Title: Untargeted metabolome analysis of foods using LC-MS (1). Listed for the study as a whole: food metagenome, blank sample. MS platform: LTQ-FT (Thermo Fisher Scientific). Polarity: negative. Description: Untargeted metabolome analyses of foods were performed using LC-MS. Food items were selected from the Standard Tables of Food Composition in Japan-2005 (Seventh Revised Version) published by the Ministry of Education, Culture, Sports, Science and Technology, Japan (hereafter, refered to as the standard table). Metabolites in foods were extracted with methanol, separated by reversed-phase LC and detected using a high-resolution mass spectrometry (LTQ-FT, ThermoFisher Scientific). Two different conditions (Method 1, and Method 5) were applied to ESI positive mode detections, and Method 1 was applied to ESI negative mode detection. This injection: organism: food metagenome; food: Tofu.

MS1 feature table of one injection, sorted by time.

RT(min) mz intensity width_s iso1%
9.31 274.957 8.8e4 8 -
9.54 789.214 1.8e4 25 -
9.63 274.962 2.0e4 43 -
9.63 772.375 1.6e4 40 -
9.66 703.885 5.9e4 42 -
9.66 645.897 1.6e4 32 -
9.68 817.367 2.3e4 32 -
9.71 874.358 1.7e4 38 -
9.71 790.869 1.7e4 38 -
9.74 388.944 3.1e4 44 -
9.74 1073.325 3.0e4 28 -
9.74 829.866 2.5e4 40 141
9.76 816.867 6.2e4 40 80
9.76 786.873 5.6e4 40 -
9.76 560.908 3.5e4 46 -
9.76 704.881 2.5e4 38 61
9.76 760.377 2.3e4 38 -
9.79 815.869 5.3e4 42 -
9.79 1074.823 5.2e4 34 67
9.79 900.855 3.5e4 40 -
9.79 1046.829 3.3e4 36 65
9.79 505.916 2.9e4 38 -
9.79 690.549 2.8e4 16 -
9.79 613.823 2.4e4 16 -
9.79 772.875 2.3e4 40 -
9.79 889.855 2.1e4 36 53
9.79 846.362 2.0e4 24 -
9.79 933.846 2.0e4 42 65
9.79 673.391 2.0e4 44 -
9.79 552.441 1.9e4 24 -
9.79 1245.798 1.8e4 32 95
9.79 646.894 1.6e4 40 -
9.79 275.960 1.5e4 36 -
9.82 845.862 8.0e4 40 53
9.82 732.877 5.7e4 40 46
9.82 590.901 5.6e4 44 -
9.82 957.845 5.4e4 40 -
9.82 831.864 3.3e4 34 60
9.82 944.347 2.5e4 38 111
9.82 427.921 2.0e4 46 -
